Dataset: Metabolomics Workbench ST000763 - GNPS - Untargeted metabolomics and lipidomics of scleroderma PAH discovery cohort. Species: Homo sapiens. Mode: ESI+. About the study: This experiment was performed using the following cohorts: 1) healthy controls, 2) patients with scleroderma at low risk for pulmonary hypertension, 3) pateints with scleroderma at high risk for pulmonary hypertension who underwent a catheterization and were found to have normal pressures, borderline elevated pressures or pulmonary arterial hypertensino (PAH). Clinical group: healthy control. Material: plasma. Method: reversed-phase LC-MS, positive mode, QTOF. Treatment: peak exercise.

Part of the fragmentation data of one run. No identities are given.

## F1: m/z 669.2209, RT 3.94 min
peakList <- data.frame(mz_values = c(59.0621, 119.0806, 203.1476, 219.1751, 279.0881, 279.0964, 279.2187, 596.3682, 609.4488, 651.3836, 669.2204),
  intensity_values = c(17, 2, 5, 100, 10, 5, 9, 53, 3, 4, 67))

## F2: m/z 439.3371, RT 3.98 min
peakList <- data.frame(mz_values = c(88.1139, 177.1134, 214.9518, 239.1480, 240.1564, 256.9720, 351.3285, 352.2018, 394.2937, 398.2959, 403.3564, 407.3475, 422.3551, 439.3385),
  intensity_values = c(7, 4, 8, 8, 7, 8, 5, 4, 4, 8, 5, 4, 7, 100))

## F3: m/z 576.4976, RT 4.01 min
peakList <- data.frame(mz_values = c(95.0855, 137.1328, 209.1519, 223.1705, 261.2186, 279.2302, 375.3254, 447.3454, 523.4490, 541.4592, 559.4683, 576.4936),
  intensity_values = c(2, 3, 2, 2, 3, 57, 4, 5, 6, 16, 100, 83))

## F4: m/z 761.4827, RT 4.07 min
peakList <- data.frame(mz_values = c(179.1062, 219.1745, 688.3936, 744.4545, 761.4826),
  intensity_values = c(5, 94, 4, 12, 100))

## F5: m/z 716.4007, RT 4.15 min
peakList <- data.frame(mz_values = c(119.0859, 133.0651, 271.1321, 285.1695, 395.2062, 431.2230, 497.2029, 539.2783, 563.2833, 565.3007, 573.3983, 699.3710, 699.5463, 716.3962),
  intensity_values = c(17, 3, 3, 7, 3, 15, 6, 4, 11, 37, 2, 95, 3, 100))

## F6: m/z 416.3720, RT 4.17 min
peakList <- data.frame(mz_values = c(55.0579, 81.0749, 88.1133, 129.0538, 255.1893, 399.2261, 399.2416, 399.2614, 399.3192, 399.3468, 416.3691),
  intensity_values = c(1, 2, 30, 9, 1, 5, 3, 11, 9, 4, 100))

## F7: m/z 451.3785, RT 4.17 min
peakList <- data.frame(mz_values = c(59.0640, 60.0668, 60.0822, 88.1150, 102.1307, 149.0286, 150.0195, 153.1264, 281.2518, 367.2321, 368.1955, 391.2545, 392.2867, 433.2656),
  intensity_values = c(100, 32, 34, 12, 40, 16, 10, 11, 21, 33, 5, 6, 28, 29))

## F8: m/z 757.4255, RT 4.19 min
peakList <- data.frame(mz_values = c(59.0658, 219.1698, 367.3145, 413.2610, 574.4758, 653.3598, 653.3824, 694.3082, 695.3871, 697.3727, 697.3947, 712.3533, 740.5059, 757.4177),
  intensity_values = c(8, 10, 6, 8, 5, 13, 8, 4, 4, 8, 4, 4, 4, 100))

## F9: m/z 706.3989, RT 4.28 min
peakList <- data.frame(mz_values = c(88.1129, 102.1316, 184.0697, 185.0809, 219.1699, 223.0673, 413.2545, 621.4204, 643.4213, 643.4520, 646.4034, 648.5152, 653.4451, 706.3975),
  intensity_values = c(20, 1, 5, 1, 1, 1, 4, 10, 1, 1, 2, 2, 4, 100))

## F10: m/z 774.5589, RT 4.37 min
peakList <- data.frame(mz_values = c(184.0726, 756.5494, 774.5594),
  intensity_values = c(22, 72, 100))

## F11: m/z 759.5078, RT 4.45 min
peakList <- data.frame(mz_values = c(177.1239, 184.0741, 203.1398, 219.1735, 338.3382, 630.3231, 655.3849, 695.5009, 701.3945, 701.4355, 741.5014, 742.4500, 742.4702, 742.4938),
  intensity_values = c(11, 46, 4, 100, 5, 12, 5, 5, 4, 5, 4, 18, 4, 10))

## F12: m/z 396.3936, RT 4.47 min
peakList <- data.frame(mz_values = c(59.0630, 321.3213, 338.3420, 351.3496, 379.3573, 396.3937),
  intensity_values = c(100, 2, 30, 3, 2, 82))

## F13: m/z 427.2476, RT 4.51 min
peakList <- data.frame(mz_values = c(88.1109, 162.9671, 164.9855, 179.0013, 180.9802, 194.9949, 247.0642, 261.0809, 263.0572, 326.1780, 329.1460, 369.2373, 427.2518),
  intensity_values = c(1, 1, 12, 20, 1, 2, 11, 2, 1, 1, 1, 1, 100))

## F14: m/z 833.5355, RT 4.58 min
peakList <- data.frame(mz_values = c(163.1112, 219.1745, 361.0936, 417.1560, 486.2215, 498.2219, 592.2622, 648.3257, 704.3911, 760.4459, 798.5010, 815.5731, 833.5366),
  intensity_values = c(2, 4, 2, 73, 3, 3, 19, 9, 8, 2, 2, 3, 100))

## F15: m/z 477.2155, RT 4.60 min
peakList <- data.frame(mz_values = c(159.0801, 205.0410, 213.1655, 215.1428, 223.0509, 241.0601, 243.1747, 271.2047, 279.1137, 305.0324, 335.1757, 361.0959, 417.1590, 477.2170),
  intensity_values = c(3, 3, 3, 10, 17, 2, 5, 19, 27, 13, 54, 37, 100, 7))

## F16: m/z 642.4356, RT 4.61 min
peakList <- data.frame(mz_values = c(119.0864, 385.2956, 487.3435, 491.3359, 505.3551, 509.1853, 512.1935, 513.1995, 569.2731, 621.3114, 624.3181, 625.3185, 625.4061, 642.4346),
  intensity_values = c(19, 14, 12, 5, 27, 6, 12, 12, 9, 7, 6, 100, 95, 55))

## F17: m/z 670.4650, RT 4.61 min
peakList <- data.frame(mz_values = c(119.0880, 239.2362, 357.2595, 385.2950, 414.3020, 487.3322, 505.3552, 507.3102, 588.4361, 624.3226, 625.3263, 625.4086, 629.3004, 670.4711),
  intensity_values = c(10, 4, 6, 11, 3, 3, 14, 4, 12, 8, 25, 25, 13, 100))

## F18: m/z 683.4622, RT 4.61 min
peakList <- data.frame(mz_values = c(454.1249, 455.1264, 500.4431, 509.1832, 510.1886, 511.1905, 566.2483, 567.2517, 621.3115, 622.3121, 623.3146, 624.4363),
  intensity_values = c(2, 2, 4, 2, 9, 12, 6, 14, 4, 16, 100, 9))

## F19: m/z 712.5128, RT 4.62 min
peakList <- data.frame(mz_values = c(88.1126, 89.1182, 92.0711, 184.0787, 509.1881, 614.4161, 614.4613, 621.3065, 643.2810, 644.2946, 668.3206, 694.3629, 695.4266, 712.5231),
  intensity_values = c(42, 13, 5, 7, 7, 13, 6, 100, 12, 36, 7, 67, 16, 22))

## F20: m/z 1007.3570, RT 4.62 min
peakList <- data.frame(mz_values = c(387.3920, 643.3043, 779.4751, 895.2429, 1007.3542),
  intensity_values = c(3, 7, 8, 19, 100))

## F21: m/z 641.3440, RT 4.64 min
peakList <- data.frame(mz_values = c(455.1283, 456.1316, 510.1892, 511.1923, 512.1954, 567.2538, 568.2563, 623.3167, 624.3184, 641.3455),
  intensity_values = c(3, 3, 2, 9, 16, 5, 15, 4, 100, 18))

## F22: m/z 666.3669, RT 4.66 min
peakList <- data.frame(mz_values = c(335.1761, 433.1534, 453.1212, 509.1823, 565.2463, 621.3073, 666.3655),
  intensity_values = c(2, 3, 3, 12, 9, 100, 78))

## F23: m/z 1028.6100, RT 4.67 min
peakList <- data.frame(mz_values = c(391.2823, 509.1852, 565.2447, 621.3084, 638.3340, 1028.6056),
  intensity_values = c(2, 5, 9, 100, 33, 12))

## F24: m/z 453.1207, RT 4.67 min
peakList <- data.frame(mz_values = c(141.0680, 143.0820, 159.0871, 211.0536, 223.0514, 239.0496, 241.0533, 241.0669, 279.1121, 303.0096, 323.2268, 332.8961, 397.0616, 453.1220),
  intensity_values = c(2, 3, 1, 2, 25, 5, 1, 6, 2, 2, 2, 2, 21, 100))

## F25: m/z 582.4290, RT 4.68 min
peakList <- data.frame(mz_values = c(129.0568, 147.0669, 223.0522, 267.2704, 279.1130, 335.1774, 413.3255, 431.3368, 453.1190, 509.1833, 547.3849, 565.2433, 565.4054, 582.4302),
  intensity_values = c(8, 4, 5, 7, 5, 10, 67, 83, 12, 20, 7, 100, 70, 17))

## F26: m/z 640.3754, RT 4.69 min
peakList <- data.frame(mz_values = c(223.0522, 279.1147, 280.1179, 336.1811, 337.1839, 454.1265, 455.1282, 509.1855, 510.1884, 511.1904, 566.2512, 567.2531, 622.3129, 623.3141),
  intensity_values = c(4, 4, 4, 5, 4, 6, 8, 3, 17, 28, 9, 32, 6, 100))

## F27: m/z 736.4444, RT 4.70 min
peakList <- data.frame(mz_values = c(116.1444, 184.0737, 466.3636, 621.3235, 623.2859, 676.4440, 736.4427),
  intensity_values = c(63, 3, 2, 5, 2, 1, 100))

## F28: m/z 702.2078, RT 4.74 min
peakList <- data.frame(mz_values = c(184.0737, 223.0633, 266.9987, 281.0513, 297.0827, 341.0172, 355.0696, 371.1008, 429.0872, 445.1194, 643.2902, 644.2936, 667.1755, 702.2108),
  intensity_values = c(8, 13, 13, 18, 8, 28, 58, 53, 43, 39, 10, 42, 12, 100))

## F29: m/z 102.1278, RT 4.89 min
peakList <- data.frame(mz_values = c(57.0738, 58.0678, 60.0477, 60.0844, 72.0840, 74.0976, 102.1296),
  intensity_values = c(1, 4, 42, 28, 1, 2, 100))

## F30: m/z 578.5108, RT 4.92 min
peakList <- data.frame(mz_values = c(88.1125, 245.2246, 279.2319, 377.3445, 391.3604, 463.3803, 497.4587, 507.4410, 515.4870, 525.4699, 527.2360, 543.4432, 543.4727, 561.4825),
  intensity_values = c(2, 4, 3, 2, 4, 2, 3, 3, 3, 32, 3, 4, 79, 100))

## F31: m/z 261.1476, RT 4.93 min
peakList <- data.frame(mz_values = c(98.9769, 99.9801, 139.9988, 140.0062, 141.0402, 142.9459, 158.9945, 159.0334, 159.9891, 160.0316, 201.0971, 220.0685),
  intensity_values = c(100, 19, 12, 6, 28, 3, 20, 21, 7, 38, 11, 12))

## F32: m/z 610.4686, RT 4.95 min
peakList <- data.frame(mz_values = c(165.0891, 429.3795, 431.3870, 550.3160, 593.4355, 610.4616),
  intensity_values = c(29, 4, 100, 16, 5, 69))

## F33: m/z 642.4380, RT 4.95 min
peakList <- data.frame(mz_values = c(105.0710, 119.0829, 385.2954, 505.3548, 601.4290, 601.4535, 607.4119, 625.2983, 625.3342, 625.4089, 625.4791, 642.4354),
  intensity_values = c(11, 2, 6, 7, 2, 3, 3, 3, 3, 100, 2, 48))

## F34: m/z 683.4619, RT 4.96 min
peakList <- data.frame(mz_values = c(59.0623, 281.1203, 511.1913, 511.2189, 545.2925, 567.2501, 610.2775, 622.2946, 622.3087, 623.3167, 623.4376, 665.3762, 666.3304, 683.4637),
  intensity_values = c(7, 1, 2, 1, 2, 7, 3, 1, 5, 28, 2, 1, 4, 100))

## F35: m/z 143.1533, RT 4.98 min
peakList <- data.frame(mz_values = c(59.0633, 84.0832, 101.1088, 102.0949, 143.1553),
  intensity_values = c(10, 5, 10, 1, 100))

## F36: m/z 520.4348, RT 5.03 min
peakList <- data.frame(mz_values = c(88.1138, 89.0591, 104.1072, 129.0619, 391.1998, 404.3650, 414.2778, 460.3319, 502.3609, 503.3115, 503.3363, 520.4387),
  intensity_values = c(90, 3, 7, 6, 14, 15, 11, 12, 4, 25, 16, 100))

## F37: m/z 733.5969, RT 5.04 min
peakList <- data.frame(mz_values = c(184.0732, 675.5411, 733.5939),
  intensity_values = c(26, 100, 15))

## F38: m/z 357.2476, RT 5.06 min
peakList <- data.frame(mz_values = c(59.0614, 86.0980, 88.1111, 98.0783, 118.9217, 133.0644, 162.9481, 184.0751, 222.0246, 236.2392, 264.2524, 348.2432, 357.2515),
  intensity_values = c(1, 4, 4, 2, 6, 1, 43, 14, 2, 12, 3, 46, 100))

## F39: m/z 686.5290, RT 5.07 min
peakList <- data.frame(mz_values = c(184.0730, 514.4557, 638.4504, 656.9875, 675.5408, 676.5275, 676.5612, 686.5225),
  intensity_values = c(42, 26, 38, 3, 100, 3, 4, 23))

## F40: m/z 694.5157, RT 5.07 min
peakList <- data.frame(mz_values = c(184.0761, 280.2618, 346.0057, 418.1994, 448.7860, 474.4609, 475.4705, 492.4753, 579.5305, 624.4301, 654.4183, 664.9767, 692.2907, 694.5130),
  intensity_values = c(1, 2, 1, 1, 3, 9, 1, 11, 17, 1, 3, 8, 1, 100))

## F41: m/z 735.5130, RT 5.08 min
peakList <- data.frame(mz_values = c(184.0741, 185.0774, 186.0797, 514.4584, 552.4772, 624.3954, 638.4538, 676.4668, 676.5431, 677.5474, 697.5242, 705.5001, 714.4385, 735.5211),
  intensity_values = c(21, 8, 3, 4, 3, 3, 10, 4, 19, 100, 27, 10, 2, 41))

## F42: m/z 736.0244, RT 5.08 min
peakList <- data.frame(mz_values = c(184.0731, 638.4472, 639.4511, 654.4200, 676.4649, 677.5421, 697.5257, 698.5113, 698.5307, 698.5556, 705.5045, 706.0141, 715.4402, 736.0198),
  intensity_values = c(32, 44, 42, 16, 23, 53, 59, 14, 17, 21, 46, 72, 20, 100))

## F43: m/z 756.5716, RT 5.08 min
peakList <- data.frame(mz_values = c(163.1508, 175.1502, 184.0742, 299.2750, 327.3003, 395.3660, 421.3958, 515.4745, 545.5065, 562.5292, 639.4474, 697.4691, 698.5302, 756.5661),
  intensity_values = c(5, 4, 6, 5, 6, 5, 4, 5, 87, 6, 10, 5, 28, 100))

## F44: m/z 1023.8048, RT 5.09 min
peakList <- data.frame(mz_values = c(184.0712, 501.4795, 514.4569, 518.4977, 519.4902, 638.4441, 673.3727, 675.5472, 676.5513, 697.5220, 698.5319, 861.6084, 1005.6477, 1023.7928),
  intensity_values = c(7, 4, 5, 6, 11, 10, 3, 59, 6, 100, 6, 8, 28, 44))

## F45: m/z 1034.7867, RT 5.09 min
peakList <- data.frame(mz_values = c(514.4620, 638.4512, 697.5233, 698.5260, 698.5463, 1034.7894),
  intensity_values = c(5, 20, 100, 3, 2, 49))

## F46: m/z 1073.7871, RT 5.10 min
peakList <- data.frame(mz_values = c(638.4376, 638.4580, 639.4609, 681.3881, 681.5319, 697.5243, 698.5029, 698.5489, 699.5228, 776.4993, 1013.9232, 1042.7644, 1043.7655, 1073.7781),
  intensity_values = c(13, 15, 6, 5, 9, 100, 13, 18, 7, 6, 4, 19, 8, 80))

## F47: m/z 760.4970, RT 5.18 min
peakList <- data.frame(mz_values = c(184.0734, 185.0761, 701.5565, 702.5611),
  intensity_values = c(27, 4, 9, 100))

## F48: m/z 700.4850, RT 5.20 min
peakList <- data.frame(mz_values = c(146.9814, 184.0732, 495.4463, 517.4233, 641.4109, 700.4826),
  intensity_values = c(2, 4, 4, 8, 14, 100))

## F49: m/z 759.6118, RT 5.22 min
peakList <- data.frame(mz_values = c(184.0733, 701.5559, 759.6071),
  intensity_values = c(26, 100, 17))

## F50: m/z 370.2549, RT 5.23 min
peakList <- data.frame(mz_values = c(83.0849, 86.1003, 88.1117, 118.9208, 135.9210, 136.9332, 152.0296, 162.9472, 184.0734, 222.0214, 262.2542, 353.2462, 361.2520, 370.2601),
  intensity_values = c(1, 2, 2, 6, 1, 1, 2, 30, 3, 9, 17, 3, 32, 100))

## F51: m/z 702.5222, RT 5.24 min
peakList <- data.frame(mz_values = c(86.0984, 125.0001, 184.0730, 185.0764, 684.5516, 700.3265),
  intensity_values = c(2, 5, 100, 36, 9, 3))

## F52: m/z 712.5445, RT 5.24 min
peakList <- data.frame(mz_values = c(184.0732, 500.4865, 518.4981, 540.4744, 664.4642, 665.4728, 701.5579, 702.5542, 712.5396),
  intensity_values = c(39, 3, 3, 26, 30, 3, 100, 9, 50))

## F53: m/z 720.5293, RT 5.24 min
peakList <- data.frame(mz_values = c(86.0964, 184.0733, 185.0754, 280.2650, 461.7932, 500.4823, 518.4904, 621.3513, 680.4233, 690.9894, 691.4927, 711.5190, 718.2429, 720.5316),
  intensity_values = c(1, 7, 1, 1, 2, 6, 5, 4, 3, 6, 1, 1, 2, 100))

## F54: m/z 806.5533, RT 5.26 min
peakList <- data.frame(mz_values = c(184.0729, 541.4764, 550.3446, 650.4413, 660.4578, 661.4640, 662.4702, 665.4607, 690.4645, 706.4543, 724.5406, 748.5397, 760.5438, 806.5528),
  intensity_values = c(22, 2, 2, 1, 3, 43, 1, 1, 1, 3, 7, 5, 3, 100))

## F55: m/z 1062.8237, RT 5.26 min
peakList <- data.frame(mz_values = c(184.0725, 540.4581, 664.4324, 664.4653, 701.5514, 702.5850, 723.5331, 724.5229, 724.5451, 725.5570, 726.5249, 1062.8159),
  intensity_values = c(11, 12, 3, 17, 74, 4, 100, 3, 13, 5, 3, 98))

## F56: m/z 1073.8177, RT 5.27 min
peakList <- data.frame(mz_values = c(540.4819, 664.4669, 723.5385, 724.5410, 1073.8120),
  intensity_values = c(4, 13, 100, 7, 57))

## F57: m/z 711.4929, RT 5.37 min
peakList <- data.frame(mz_values = c(59.0632, 528.4735, 652.4660),
  intensity_values = c(13, 60, 100))

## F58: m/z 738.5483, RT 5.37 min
peakList <- data.frame(mz_values = c(88.1137, 141.0206, 184.0751, 263.2379, 265.2468, 281.2573, 423.2740, 439.2974, 549.4902, 597.4800, 703.5037, 703.5372, 721.5316, 738.5463),
  intensity_values = c(17, 6, 14, 4, 8, 6, 8, 4, 3, 6, 13, 5, 46, 100))

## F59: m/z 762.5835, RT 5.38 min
peakList <- data.frame(mz_values = c(184.0739, 704.5214, 762.5759),
  intensity_values = c(15, 100, 33))

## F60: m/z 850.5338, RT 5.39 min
peakList <- data.frame(mz_values = c(184.0740, 667.4473, 667.4722, 667.5278, 711.5514, 790.5022, 791.4541, 791.5015, 791.5371, 792.5527, 792.5810, 832.5518, 832.5922, 850.5261),
  intensity_values = c(12, 9, 16, 4, 6, 35, 15, 14, 14, 7, 5, 8, 30, 100))

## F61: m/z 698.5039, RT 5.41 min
peakList <- data.frame(mz_values = c(119.0852, 129.0571, 133.0622, 184.0774, 653.4440, 698.4955),
  intensity_values = c(11, 3, 1, 1, 28, 100))

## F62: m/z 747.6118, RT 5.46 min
peakList <- data.frame(mz_values = c(184.0733, 689.5555, 729.5903),
  intensity_values = c(48, 100, 3))

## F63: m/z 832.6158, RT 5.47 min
peakList <- data.frame(mz_values = c(184.0723, 550.3381, 563.3651, 607.4120, 632.4302, 647.4481, 647.4869, 676.4618, 687.4841, 728.4981, 730.5328, 731.5445, 752.5275, 774.5638),
  intensity_values = c(48, 7, 11, 7, 5, 24, 4, 12, 18, 5, 8, 30, 7, 100))

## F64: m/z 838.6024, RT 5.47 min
peakList <- data.frame(mz_values = c(184.0722, 753.5219, 755.5336, 780.5522, 838.6008),
  intensity_values = c(12, 6, 2, 100, 23))

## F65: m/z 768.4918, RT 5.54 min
peakList <- data.frame(mz_values = c(162.9548, 184.0734, 709.4171),
  intensity_values = c(8, 79, 100))

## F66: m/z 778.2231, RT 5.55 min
peakList <- data.frame(mz_values = c(184.0734, 355.0698, 357.0717, 371.1036, 569.4523, 595.4581, 693.4470, 694.4477, 719.4705, 743.2055, 744.4572, 752.5140, 753.5206, 778.2286),
  intensity_values = c(54, 18, 17, 18, 15, 18, 17, 15, 13, 17, 15, 95, 94, 100))

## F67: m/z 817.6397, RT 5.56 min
peakList <- data.frame(mz_values = c(184.0736, 730.5369, 817.6505),
  intensity_values = c(13, 100, 9))

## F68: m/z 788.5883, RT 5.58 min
peakList <- data.frame(mz_values = c(184.0726, 730.5359, 788.5820),
  intensity_values = c(16, 100, 34))

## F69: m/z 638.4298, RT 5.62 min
peakList <- data.frame(mz_values = c(88.1135, 271.2051, 279.1118, 335.1755, 453.1228, 509.1852, 565.2465, 621.3065, 638.4335),
  intensity_values = c(14, 2, 5, 3, 6, 18, 15, 100, 66))

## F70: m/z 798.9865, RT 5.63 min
peakList <- data.frame(mz_values = c(149.0213, 184.0752, 391.2906, 613.5353),
  intensity_values = c(9, 100, 48, 9))

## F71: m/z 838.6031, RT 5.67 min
peakList <- data.frame(mz_values = c(184.0724, 780.5523, 838.6048),
  intensity_values = c(12, 100, 30))

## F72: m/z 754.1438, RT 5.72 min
peakList <- data.frame(mz_values = c(184.0732, 542.4938, 543.4904, 620.4818, 666.4808, 667.4819, 668.4836, 703.5756, 704.5787, 705.5817, 725.5565, 726.5588, 727.5630, 743.4614),
  intensity_values = c(100, 10, 10, 9, 10, 13, 11, 31, 50, 27, 45, 65, 44, 12))

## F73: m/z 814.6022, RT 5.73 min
peakList <- data.frame(mz_values = c(184.0732, 756.5530, 780.5580, 781.5594, 814.6000),
  intensity_values = c(15, 100, 3, 2, 21))

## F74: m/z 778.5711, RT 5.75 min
peakList <- data.frame(mz_values = c(146.9819, 184.0748, 573.4844, 595.4695, 719.4597, 757.5555, 758.5605, 776.0771),
  intensity_values = c(8, 10, 18, 91, 100, 4, 5, 4))

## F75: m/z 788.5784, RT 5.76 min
peakList <- data.frame(mz_values = c(86.0996, 184.0734, 198.0940, 647.4977, 647.5210, 679.5110, 705.5766, 717.5858, 730.5331, 780.5492, 788.5765),
  intensity_values = c(1, 18, 1, 2, 1, 1, 1, 1, 2, 19, 100))

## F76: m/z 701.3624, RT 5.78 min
peakList <- data.frame(mz_values = c(125.0018, 184.0735, 683.5519, 684.4724),
  intensity_values = c(3, 100, 6, 38))

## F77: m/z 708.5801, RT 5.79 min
peakList <- data.frame(mz_values = c(124.9984, 184.0741, 185.0765, 186.0772, 187.0793, 188.0832, 350.2521, 359.2653, 525.5265, 649.5017, 690.5753, 691.4901, 708.5883),
  intensity_values = c(1, 41, 18, 20, 6, 2, 2, 1, 2, 2, 1, 1, 100))

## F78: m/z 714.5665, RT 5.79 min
peakList <- data.frame(mz_values = c(184.0730, 542.4924, 573.4882, 666.4845, 703.5746, 704.5784),
  intensity_values = c(39, 23, 86, 33, 100, 9))

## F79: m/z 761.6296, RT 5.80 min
peakList <- data.frame(mz_values = c(184.0729, 703.5740),
  intensity_values = c(26, 100))

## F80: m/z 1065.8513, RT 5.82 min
peakList <- data.frame(mz_values = c(184.0724, 542.4821, 666.4874, 703.5740, 704.5731, 704.5938, 725.5562, 726.5572, 782.5772, 1065.8431),
  intensity_values = c(17, 6, 16, 100, 6, 3, 73, 7, 8, 35))

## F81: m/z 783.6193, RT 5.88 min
peakList <- data.frame(mz_values = c(86.0981, 125.0001, 184.0728, 185.0756, 520.3373, 521.3425, 781.0721),
  intensity_values = c(3, 8, 100, 42, 2, 3, 12))

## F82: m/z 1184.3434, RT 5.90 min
peakList <- data.frame(mz_values = c(757.5433, 778.5198, 779.5358, 782.5588, 783.5593, 784.5741, 804.5495, 805.5445, 806.5538, 806.5729, 807.5753, 828.5643, 829.5417, 1184.3331),
  intensity_values = c(9, 16, 32, 49, 10, 11, 72, 34, 16, 11, 17, 6, 11, 100))

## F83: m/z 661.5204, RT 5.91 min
peakList <- data.frame(mz_values = c(264.2693, 280.2645, 502.4984, 520.5085, 600.4650, 643.5167, 661.5275),
  intensity_values = c(11, 6, 41, 100, 3, 14, 71))

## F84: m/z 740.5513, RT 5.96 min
peakList <- data.frame(mz_values = c(184.0730, 599.5022, 681.5008, 740.5469),
  intensity_values = c(14, 63, 3, 100))

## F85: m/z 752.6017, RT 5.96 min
peakList <- data.frame(mz_values = c(184.0726, 568.5031, 569.5090, 692.4969, 693.5011),
  intensity_values = c(4, 14, 62, 12, 100))

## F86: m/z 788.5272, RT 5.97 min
peakList <- data.frame(mz_values = c(184.0735, 599.4944, 603.5330, 605.5073, 647.5020, 712.5896, 729.4577, 729.4908, 729.5948, 730.5280, 730.5935, 786.0268),
  intensity_values = c(20, 6, 100, 8, 25, 3, 2, 2, 3, 3, 29, 5))

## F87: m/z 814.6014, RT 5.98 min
peakList <- data.frame(mz_values = c(184.0721, 341.3022, 342.3081, 343.3126, 387.2896, 627.5302, 628.5348, 629.5386, 673.5167, 754.5385, 756.5524),
  intensity_values = c(24, 4, 5, 3, 2, 11, 19, 100, 34, 7, 54))

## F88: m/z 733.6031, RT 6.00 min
peakList <- data.frame(mz_values = c(86.0983, 125.0005, 184.0733, 185.0763, 497.3441, 731.2130),
  intensity_values = c(3, 7, 100, 43, 2, 8))

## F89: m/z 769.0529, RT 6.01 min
peakList <- data.frame(mz_values = c(184.0741, 185.0793, 622.4871, 695.4714, 696.4865, 732.5516, 733.5310, 733.5551, 745.4594, 745.4854, 746.4730, 754.5298, 755.5370, 769.0513),
  intensity_values = c(99, 15, 10, 13, 12, 100, 28, 39, 12, 16, 20, 90, 84, 51))

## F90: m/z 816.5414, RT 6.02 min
peakList <- data.frame(mz_values = c(184.0735, 185.0750, 603.5446, 631.5515, 633.4724, 732.5511, 733.5560, 758.5624, 804.5578, 806.5706, 807.5693, 808.5763, 809.5853, 810.5997),
  intensity_values = c(54, 4, 4, 3, 3, 3, 20, 8, 5, 60, 100, 99, 55, 3))

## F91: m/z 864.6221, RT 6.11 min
peakList <- data.frame(mz_values = c(184.0722, 284.2963, 522.5243, 540.5309, 608.3028, 679.5651, 782.5520, 804.5350, 806.5684, 846.6371, 864.6252),
  intensity_values = c(13, 3, 13, 28, 3, 4, 2, 5, 100, 3, 49))
